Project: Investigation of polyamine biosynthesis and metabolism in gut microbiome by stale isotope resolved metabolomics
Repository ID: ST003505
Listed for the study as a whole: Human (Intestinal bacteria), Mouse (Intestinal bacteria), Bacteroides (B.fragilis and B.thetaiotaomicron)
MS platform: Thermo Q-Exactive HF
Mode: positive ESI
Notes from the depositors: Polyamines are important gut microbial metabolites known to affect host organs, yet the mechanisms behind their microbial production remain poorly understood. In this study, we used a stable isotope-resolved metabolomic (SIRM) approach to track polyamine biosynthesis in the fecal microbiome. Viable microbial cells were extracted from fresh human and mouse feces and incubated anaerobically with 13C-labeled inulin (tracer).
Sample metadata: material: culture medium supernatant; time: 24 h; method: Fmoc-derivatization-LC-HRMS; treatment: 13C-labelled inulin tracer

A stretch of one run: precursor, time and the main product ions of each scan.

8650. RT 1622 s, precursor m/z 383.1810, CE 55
Peak: 381.208 / 100 | Peak: 237.494 / 92 | Peak: 52.138 / 89 | Peak: 296.281 / 84 | Peak: 91.474 / 82 | Peak: 173.480 / 78 | Peak: 149.095 / 78 | Peak: 93.198 / 77 | Peak: 59.307 / 77 | Peak: 50.849 / 75 | Peak: 80.709 / 71 | Peak: 51.255 / 71

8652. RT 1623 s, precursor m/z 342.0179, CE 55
Peak: 86.225 / 100 | Peak: 185.311 / 95 | Peak: 82.389 / 92 | Peak: 122.504 / 85 | Peak: 63.672 / 83 | Peak: 51.352 / 83 | Peak: 127.537 / 82 | Peak: 141.242 / 81 | Peak: 50.775 / 81

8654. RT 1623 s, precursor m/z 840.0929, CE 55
Peak: 770.775 / 100 | Peak: 371.782 / 95 | Peak: 394.186 / 87 | Peak: 107.916 / 86 | Peak: 60.959 / 75 | Peak: 65.096 / 73

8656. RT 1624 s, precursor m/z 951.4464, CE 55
Peak: 153.126 / 100 | Peak: 104.820 / 99 | Peak: 394.907 / 92 | Peak: 79.684 / 88 | Peak: 73.034 / 87

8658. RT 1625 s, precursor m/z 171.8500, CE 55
Peak: 133.315 / 100 | Peak: 144.154 / 83 | Peak: 79.974 / 75 | Peak: 60.066 / 69 | Peak: 52.445 / 59 | Peak: 67.237 / 58

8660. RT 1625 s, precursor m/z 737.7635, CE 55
Peak: 77.357 / 100 | Peak: 210.850 / 95 | Peak: 172.874 / 93 | Peak: 89.487 / 92 | Peak: 139.859 / 92 | Peak: 74.540 / 92 | Peak: 68.671 / 89 | Peak: 53.687 / 81

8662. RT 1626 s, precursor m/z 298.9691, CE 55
Peak: 217.243 / 100 | Peak: 164.582 / 98 | Peak: 57.579 / 92 | Peak: 168.700 / 88 | Peak: 56.057 / 84 | Peak: 66.898 / 83 | Peak: 104.816 / 80 | Peak: 57.435 / 79 | Peak: 51.325 / 71

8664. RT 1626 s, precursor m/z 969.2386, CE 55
Peak: 253.247 / 100 | Peak: 205.154 / 99 | Peak: 163.234 / 99 | Peak: 72.873 / 92 | Peak: 70.569 / 87

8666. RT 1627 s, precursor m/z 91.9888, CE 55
Peak: 77.147 / 100 | Peak: 63.742 / 98 | Peak: 56.553 / 91 | Peak: 58.177 / 88 | Peak: 56.416 / 85

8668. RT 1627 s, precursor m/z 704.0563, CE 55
Peak: 183.921 / 100 | Peak: 314.917 / 98 | Peak: 99.520 / 96 | Peak: 203.552 / 95 | Peak: 159.776 / 88 | Peak: 51.467 / 88 | Peak: 141.287 / 85 | Peak: 70.384 / 82 | Peak: 55.774 / 75

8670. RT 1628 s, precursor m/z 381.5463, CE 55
Peak: 292.048 / 100 | Peak: 125.084 / 99 | Peak: 180.203 / 92 | Peak: 258.914 / 91 | Peak: 217.024 / 88 | Peak: 265.917 / 88 | Peak: 241.107 / 84 | Peak: 213.177 / 83 | Peak: 105.914 / 81 | Peak: 68.038 / 76 | Peak: 54.037 / 75

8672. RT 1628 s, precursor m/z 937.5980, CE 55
Peak: 118.388 / 100 | Peak: 122.308 / 98 | Peak: 350.583 / 95 | Peak: 154.294 / 91 | Peak: 362.163 / 87 | Peak: 83.868 / 81

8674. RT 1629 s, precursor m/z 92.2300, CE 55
Peak: 72.815 / 100 | Peak: 89.929 / 92 | Peak: 85.239 / 92 | Peak: 89.040 / 78

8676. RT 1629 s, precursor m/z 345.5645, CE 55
Peak: 63.452 / 100 | Peak: 173.666 / 94 | Peak: 86.036 / 88 | Peak: 51.716 / 81 | Peak: 65.652 / 81 | Peak: 80.362 / 81 | Peak: 83.780 / 72

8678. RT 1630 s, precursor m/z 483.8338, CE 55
Peak: 424.662 / 100 | Peak: 404.937 / 92 | Peak: 91.115 / 86 | Peak: 54.065 / 83 | Peak: 86.961 / 78 | Peak: 277.139 / 76 | Peak: 66.914 / 71 | Peak: 91.129 / 70

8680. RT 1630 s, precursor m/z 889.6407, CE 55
Peak: 150.399 / 100 | Peak: 145.268 / 96 | Peak: 344.457 / 83 | Peak: 176.746 / 81 | Peak: 87.215 / 67 | Peak: 80.734 / 67 | Peak: 63.482 / 64

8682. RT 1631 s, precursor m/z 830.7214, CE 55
Peak: 685.456 / 100 | Peak: 158.941 / 100 | Peak: 187.214 / 95 | Peak: 413.675 / 88 | Peak: 168.189 / 85 | Peak: 298.984 / 83

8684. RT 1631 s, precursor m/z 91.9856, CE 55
Peak: 83.717 / 100 | Peak: 74.727 / 97 | Peak: 62.181 / 95 | Peak: 84.700 / 92 | Peak: 65.486 / 85 | Peak: 56.166 / 85 | Peak: 60.880 / 85 | Peak: 62.319 / 84 | Peak: 57.303 / 76

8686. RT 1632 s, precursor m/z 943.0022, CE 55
Peak: 831.790 / 100 | Peak: 233.251 / 94 | Peak: 67.077 / 89 | Peak: 104.888 / 85

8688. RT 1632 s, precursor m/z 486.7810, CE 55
Peak: 104.568 / 100 | Peak: 260.231 / 96 | Peak: 81.481 / 95 | Peak: 96.846 / 95 | Peak: 249.427 / 94 | Peak: 153.374 / 88 | Peak: 89.927 / 85 | Peak: 100.590 / 84 | Peak: 53.300 / 77

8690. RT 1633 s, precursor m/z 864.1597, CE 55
Peak: 839.639 / 100 | Peak: 664.272 / 87 | Peak: 672.535 / 81 | Peak: 630.243 / 78 | Peak: 149.907 / 66 | Peak: 95.122 / 64

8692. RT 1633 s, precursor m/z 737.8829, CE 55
Peak: 278.012 / 100 | Peak: 125.957 / 92 | Peak: 65.301 / 87 | Peak: 87.554 / 85 | Peak: 158.338 / 85 | Peak: 107.022 / 75 | Peak: 52.689 / 74

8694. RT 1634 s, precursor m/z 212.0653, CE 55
Peak: 103.185 / 100 | Peak: 187.188 / 91 | Peak: 57.030 / 90 | Peak: 88.244 / 88 | Peak: 56.896 / 83 | Peak: 59.527 / 80 | Peak: 56.677 / 76

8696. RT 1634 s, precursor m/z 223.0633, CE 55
Peak: 171.661 / 100 | Peak: 154.305 / 99 | Peak: 62.650 / 97 | Peak: 98.293 / 92 | Peak: 128.619 / 92 | Peak: 118.500 / 89 | Peak: 82.108 / 87 | Peak: 78.688 / 82 | Peak: 67.813 / 79 | Peak: 61.773 / 77 | Peak: 66.358 / 75

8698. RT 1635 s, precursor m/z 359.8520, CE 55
Peak: 348.722 / 100 | Peak: 59.088 / 90 | Peak: 56.024 / 84 | Peak: 51.934 / 81

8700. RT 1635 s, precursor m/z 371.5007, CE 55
Peak: 183.624 / 100 | Peak: 327.927 / 99 | Peak: 260.270 / 94 | Peak: 232.715 / 92 | Peak: 127.700 / 87

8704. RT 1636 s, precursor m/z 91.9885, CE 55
Peak: 72.812 / 100

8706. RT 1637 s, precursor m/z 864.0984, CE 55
Peak: 737.872 / 100 | Peak: 193.866 / 78 | Peak: 403.322 / 71 | Peak: 162.137 / 67 | Peak: 230.761 / 67 | Peak: 95.003 / 61 | Peak: 168.889 / 58

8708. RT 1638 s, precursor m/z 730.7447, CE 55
Peak: 537.967 / 100 | Peak: 579.369 / 85 | Peak: 100.923 / 84 | Peak: 187.825 / 84 | Peak: 103.953 / 83 | Peak: 570.012 / 80 | Peak: 332.296 / 77

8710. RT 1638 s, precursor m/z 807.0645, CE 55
Peak: 666.833 / 100 | Peak: 425.164 / 98 | Peak: 380.797 / 97 | Peak: 88.908 / 90

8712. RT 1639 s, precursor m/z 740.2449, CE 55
Peak: 719.513 / 100 | Peak: 439.839 / 96 | Peak: 714.806 / 90 | Peak: 237.900 / 75

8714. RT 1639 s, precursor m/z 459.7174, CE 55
Peak: 200.955 / 100 | Peak: 92.388 / 94 | Peak: 76.887 / 87 | Peak: 74.512 / 84 | Peak: 68.969 / 79 | Peak: 55.884 / 77 | Peak: 70.642 / 76 | Peak: 56.612 / 75

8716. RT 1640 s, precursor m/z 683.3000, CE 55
Peak: 597.034 / 100 | Peak: 506.931 / 95 | Peak: 212.967 / 95 | Peak: 251.024 / 93

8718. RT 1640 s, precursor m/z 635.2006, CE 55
Peak: 533.851 / 100 | Peak: 409.258 / 95 | Peak: 626.758 / 93 | Peak: 77.058 / 87 | Peak: 175.823 / 85

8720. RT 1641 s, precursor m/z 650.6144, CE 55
Peak: 79.071 / 100 | Peak: 641.895 / 78 | Peak: 462.412 / 72 | Peak: 323.308 / 72 | Peak: 68.038 / 71 | Peak: 79.901 / 65 | Peak: 166.031 / 61

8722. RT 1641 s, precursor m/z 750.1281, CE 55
Peak: 116.047 / 100 | Peak: 108.664 / 99 | Peak: 54.524 / 98 | Peak: 113.203 / 95 | Peak: 261.533 / 93 | Peak: 74.771 / 92 | Peak: 101.790 / 89 | Peak: 129.575 / 88 | Peak: 54.980 / 87 | Peak: 180.822 / 83 | Peak: 55.659 / 72

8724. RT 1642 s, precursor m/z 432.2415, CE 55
Peak: 371.136 / 100 | Peak: 305.398 / 89 | Peak: 347.074 / 86 | Peak: 79.391 / 86 | Peak: 105.525 / 86 | Peak: 77.709 / 84 | Peak: 59.597 / 81 | Peak: 99.077 / 81 | Peak: 71.408 / 79 | Peak: 91.411 / 77 | Peak: 89.239 / 73 | Peak: 68.199 / 69

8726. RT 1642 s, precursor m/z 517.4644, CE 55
Peak: 470.286 / 100 | Peak: 293.729 / 96 | Peak: 60.032 / 89 | Peak: 53.024 / 85 | Peak: 119.863 / 84

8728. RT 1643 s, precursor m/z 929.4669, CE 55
Peak: 406.786 / 100 | Peak: 776.708 / 93 | Peak: 297.363 / 81 | Peak: 326.867 / 79 | Peak: 91.985 / 74 | Peak: 76.086 / 70

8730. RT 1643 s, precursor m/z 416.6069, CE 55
Peak: 127.122 / 100 | Peak: 185.163 / 96 | Peak: 79.754 / 86 | Peak: 102.644 / 82 | Peak: 89.954 / 75 | Peak: 84.253 / 74

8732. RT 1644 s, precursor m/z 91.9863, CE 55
Peak: 52.917 / 100 | Peak: 56.867 / 97

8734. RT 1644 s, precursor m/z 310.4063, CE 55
Peak: 211.964 / 100 | Peak: 83.252 / 88 | Peak: 54.931 / 85 | Peak: 55.568 / 79 | Peak: 56.874 / 77 | Peak: 68.329 / 75

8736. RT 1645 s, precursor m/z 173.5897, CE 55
Peak: 76.970 / 100 | Peak: 92.625 / 81 | Peak: 66.595 / 72

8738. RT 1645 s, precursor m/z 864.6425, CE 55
Peak: 598.893 / 100 | Peak: 586.603 / 99 | Peak: 275.823 / 97 | Peak: 129.849 / 94 | Peak: 62.003 / 92 | Peak: 107.056 / 87 | Peak: 161.184 / 87 | Peak: 89.017 / 84

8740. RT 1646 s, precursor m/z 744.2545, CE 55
Peak: 229.866 / 100 | Peak: 679.691 / 96 | Peak: 742.010 / 94 | Peak: 709.277 / 93 | Peak: 709.673 / 92

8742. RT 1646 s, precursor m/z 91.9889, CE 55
Peak: 64.893 / 100 | Peak: 80.956 / 93 | Peak: 57.079 / 87 | Peak: 79.930 / 85 | Peak: 71.894 / 80 | Peak: 82.989 / 78 | Peak: 65.023 / 78 | Peak: 62.993 / 72 | Peak: 76.025 / 70 | Peak: 65.882 / 67 | Peak: 62.007 / 67 | Peak: 79.050 / 64

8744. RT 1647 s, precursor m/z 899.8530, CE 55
Peak: 119.543 / 100 | Peak: 146.723 / 97 | Peak: 62.585 / 95 | Peak: 76.103 / 94 | Peak: 226.152 / 90 | Peak: 70.249 / 90 | Peak: 189.655 / 90 | Peak: 238.393 / 86 | Peak: 97.340 / 80

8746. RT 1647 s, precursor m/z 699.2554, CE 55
Peak: 563.230 / 100 | Peak: 135.180 / 92 | Peak: 54.076 / 85 | Peak: 242.026 / 82 | Peak: 246.762 / 82 | Peak: 323.292 / 80 | Peak: 147.989 / 79

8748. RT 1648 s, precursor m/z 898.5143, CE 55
Peak: 93.745 / 100 | Peak: 208.346 / 93 | Peak: 444.754 / 92 | Peak: 122.789 / 86 | Peak: 86.048 / 84 | Peak: 68.961 / 76

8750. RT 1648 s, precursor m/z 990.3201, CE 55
Peak: 566.079 / 100 | Peak: 849.192 / 93 | Peak: 977.771 / 90 | Peak: 77.899 / 67

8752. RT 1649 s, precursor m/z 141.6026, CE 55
Peak: 81.160 / 100 | Peak: 89.324 / 86 | Peak: 50.508 / 80 | Peak: 52.837 / 78 | Peak: 51.870 / 73

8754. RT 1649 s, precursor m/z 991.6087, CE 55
Peak: 549.199 / 100 | Peak: 436.917 / 100 | Peak: 334.774 / 95 | Peak: 90.932 / 82

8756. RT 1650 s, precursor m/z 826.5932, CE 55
Peak: 341.002 / 100 | Peak: 100.039 / 99 | Peak: 220.034 / 97 | Peak: 84.935 / 95 | Peak: 79.901 / 95 | Peak: 64.077 / 92

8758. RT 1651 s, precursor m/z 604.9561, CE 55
Peak: 528.075 / 100 | Peak: 426.228 / 92 | Peak: 285.695 / 84 | Peak: 249.913 / 79

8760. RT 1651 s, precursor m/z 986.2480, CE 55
Peak: 323.147 / 100 | Peak: 717.501 / 98 | Peak: 426.177 / 97 | Peak: 410.000 / 91

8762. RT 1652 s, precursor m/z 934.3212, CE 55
Peak: 800.326 / 100 | Peak: 734.020 / 87 | Peak: 615.538 / 86 | Peak: 747.682 / 83 | Peak: 351.936 / 77 | Peak: 573.943 / 75 | Peak: 360.775 / 72

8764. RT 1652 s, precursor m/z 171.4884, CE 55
Peak: 91.392 / 100 | Peak: 68.979 / 99 | Peak: 65.453 / 87 | Peak: 53.443 / 86 | Peak: 86.993 / 86 | Peak: 85.383 / 84 | Peak: 61.354 / 83

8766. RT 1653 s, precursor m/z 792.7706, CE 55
Peak: 528.054 / 100 | Peak: 176.141 / 87 | Peak: 68.057 / 82 | Peak: 80.632 / 79 | Peak: 58.535 / 72

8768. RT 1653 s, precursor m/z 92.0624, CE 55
Peak: 57.350 / 100 | Peak: 70.378 / 92 | Peak: 64.000 / 90 | Peak: 57.501 / 86 | Peak: 75.640 / 86

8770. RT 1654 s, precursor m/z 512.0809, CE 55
Peak: 415.840 / 100 | Peak: 90.251 / 99 | Peak: 80.293 / 82 | Peak: 50.733 / 82 | Peak: 109.604 / 80 | Peak: 86.347 / 80 | Peak: 112.975 / 78 | Peak: 113.032 / 75

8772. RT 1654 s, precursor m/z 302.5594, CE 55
Peak: 76.424 / 100 | Peak: 98.999 / 93 | Peak: 113.236 / 91 | Peak: 56.264 / 90 | Peak: 67.637 / 88 | Peak: 125.402 / 85 | Peak: 55.944 / 77

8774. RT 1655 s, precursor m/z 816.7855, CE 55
Peak: 191.595 / 100 | Peak: 455.072 / 97 | Peak: 215.646 / 95 | Peak: 76.436 / 93 | Peak: 185.534 / 90 | Peak: 118.223 / 89 | Peak: 66.054 / 89 | Peak: 121.369 / 85 | Peak: 97.676 / 85

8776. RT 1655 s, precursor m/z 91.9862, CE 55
Peak: 64.344 / 100 | Peak: 73.651 / 100 | Peak: 80.318 / 94 | Peak: 55.145 / 86

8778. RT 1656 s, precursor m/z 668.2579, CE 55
Peak: 479.772 / 100 | Peak: 73.135 / 92 | Peak: 145.727 / 79 | Peak: 70.794 / 78 | Peak: 93.734 / 75 | Peak: 83.049 / 64

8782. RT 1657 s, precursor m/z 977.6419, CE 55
Peak: 405.655 / 100 | Peak: 500.730 / 96 | Peak: 395.424 / 92 | Peak: 666.424 / 84

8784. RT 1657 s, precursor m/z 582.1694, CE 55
Peak: 230.809 / 100 | Peak: 76.998 / 92 | Peak: 396.092 / 88 | Peak: 101.124 / 87 | Peak: 95.092 / 87 | Peak: 488.117 / 84 | Peak: 62.048 / 77

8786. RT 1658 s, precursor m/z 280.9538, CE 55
Peak: 142.059 / 100 | Peak: 142.836 / 89 | Peak: 103.817 / 84

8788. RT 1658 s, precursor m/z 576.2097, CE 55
Peak: 251.826 / 100 | Peak: 191.513 / 97 | Peak: 98.151 / 90 | Peak: 329.275 / 87 | Peak: 69.282 / 80 | Peak: 52.439 / 75 | Peak: 75.313 / 71 | Peak: 57.749 / 70 | Peak: 52.142 / 67

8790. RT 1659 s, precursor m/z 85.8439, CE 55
Peak: 67.471 / 100 | Peak: 61.487 / 97 | Peak: 69.445 / 94 | Peak: 57.359 / 89 | Peak: 56.538 / 87 | Peak: 69.847 / 87 | Peak: 56.019 / 86 | Peak: 51.421 / 83 | Peak: 58.495 / 78 | Peak: 58.114 / 74

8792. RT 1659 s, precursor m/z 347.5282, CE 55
Peak: 177.780 / 100 | Peak: 136.437 / 96 | Peak: 207.353 / 93 | Peak: 88.396 / 92 | Peak: 105.898 / 83 | Peak: 84.003 / 78 | Peak: 53.844 / 76 | Peak: 97.771 / 73

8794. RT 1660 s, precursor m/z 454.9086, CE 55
Peak: 153.146 / 100 | Peak: 243.292 / 94 | Peak: 108.896 / 79 | Peak: 191.942 / 77

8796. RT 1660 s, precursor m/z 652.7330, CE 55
Peak: 237.286 / 100 | Peak: 176.133 / 100 | Peak: 335.361 / 98 | Peak: 243.432 / 96 | Peak: 73.638 / 94 | Peak: 143.806 / 93 | Peak: 60.348 / 73

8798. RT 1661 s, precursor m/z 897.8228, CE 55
Peak: 239.553 / 100 | Peak: 372.750 / 96 | Peak: 299.428 / 91 | Peak: 169.386 / 82 | Peak: 172.784 / 81 | Peak: 108.284 / 81 | Peak: 117.996 / 81 | Peak: 100.085 / 80 | Peak: 181.714 / 73 | Peak: 100.473 / 73 | Peak: 161.753 / 72 | Peak: 72.607 / 71

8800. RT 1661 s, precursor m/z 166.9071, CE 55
Peak: 88.670 / 100 | Peak: 113.052 / 99 | Peak: 63.830 / 94 | Peak: 58.924 / 90 | Peak: 59.854 / 83

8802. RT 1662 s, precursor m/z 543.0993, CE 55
Peak: 539.756 / 100 | Peak: 463.306 / 88 | Peak: 398.182 / 82 | Peak: 120.008 / 81 | Peak: 55.042 / 74 | Peak: 50.940 / 68 | Peak: 52.012 / 63

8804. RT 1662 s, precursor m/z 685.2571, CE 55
Peak: 317.430 / 100 | Peak: 67.350 / 88 | Peak: 311.266 / 85 | Peak: 146.545 / 85 | Peak: 199.666 / 85 | Peak: 60.419 / 83 | Peak: 63.784 / 82 | Peak: 56.676 / 79 | Peak: 51.712 / 74 | Peak: 61.430 / 71 | Peak: 57.193 / 69

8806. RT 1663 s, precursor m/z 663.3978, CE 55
Peak: 201.005 / 100 | Peak: 53.066 / 95 | Peak: 553.226 / 92 | Peak: 152.843 / 92 | Peak: 426.284 / 87 | Peak: 336.175 / 83 | Peak: 297.986 / 81

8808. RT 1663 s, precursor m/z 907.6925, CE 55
Peak: 91.075 / 100 | Peak: 439.867 / 93 | Peak: 81.949 / 91 | Peak: 629.716 / 90 | Peak: 319.331 / 84

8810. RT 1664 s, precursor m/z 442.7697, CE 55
Peak: 190.170 / 100 | Peak: 63.154 / 93 | Peak: 374.953 / 89 | Peak: 100.960 / 85 | Peak: 60.136 / 79 | Peak: 114.622 / 77 | Peak: 111.357 / 77 | Peak: 64.684 / 76

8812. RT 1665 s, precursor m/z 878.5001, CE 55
Peak: 426.779 / 100 | Peak: 95.913 / 99 | Peak: 549.959 / 93 | Peak: 493.300 / 91 | Peak: 111.904 / 82

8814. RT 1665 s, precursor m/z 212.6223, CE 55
Peak: 139.969 / 100 | Peak: 83.453 / 99

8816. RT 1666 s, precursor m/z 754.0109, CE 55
Peak: 286.351 / 100 | Peak: 98.043 / 94 | Peak: 266.131 / 93 | Peak: 57.029 / 90 | Peak: 52.963 / 74

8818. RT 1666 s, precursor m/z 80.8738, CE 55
Peak: 70.045 / 100

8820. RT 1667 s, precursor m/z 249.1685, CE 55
Peak: 209.462 / 100 | Peak: 138.019 / 91 | Peak: 54.045 / 84 | Peak: 151.640 / 83 | Peak: 72.491 / 80 | Peak: 58.123 / 69

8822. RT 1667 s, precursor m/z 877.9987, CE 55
Peak: 745.318 / 100 | Peak: 190.107 / 75 | Peak: 129.043 / 68 | Peak: 202.884 / 65

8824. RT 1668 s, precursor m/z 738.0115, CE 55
Peak: 505.396 / 100 | Peak: 288.853 / 99 | Peak: 261.248 / 98 | Peak: 279.918 / 86

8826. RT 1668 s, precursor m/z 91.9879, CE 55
Peak: 84.176 / 100 | Peak: 72.233 / 95 | Peak: 70.915 / 90 | Peak: 60.381 / 89 | Peak: 80.010 / 85 | Peak: 50.720 / 84

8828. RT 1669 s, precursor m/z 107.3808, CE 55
Peak: 67.320 / 100 | Peak: 65.612 / 100 | Peak: 50.133 / 91 | Peak: 66.394 / 90 | Peak: 51.411 / 74

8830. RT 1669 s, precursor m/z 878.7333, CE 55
Peak: 262.362 / 100 | Peak: 325.348 / 90 | Peak: 201.532 / 89 | Peak: 289.913 / 85 | Peak: 66.479 / 79 | Peak: 104.636 / 79 | Peak: 62.558 / 78 | Peak: 75.846 / 72

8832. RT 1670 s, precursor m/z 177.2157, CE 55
Peak: 148.859 / 100 | Peak: 55.073 / 91 | Peak: 69.912 / 87 | Peak: 163.938 / 86

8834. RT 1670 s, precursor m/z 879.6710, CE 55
Peak: 483.424 / 100 | Peak: 369.153 / 93 | Peak: 345.348 / 90 | Peak: 765.765 / 87
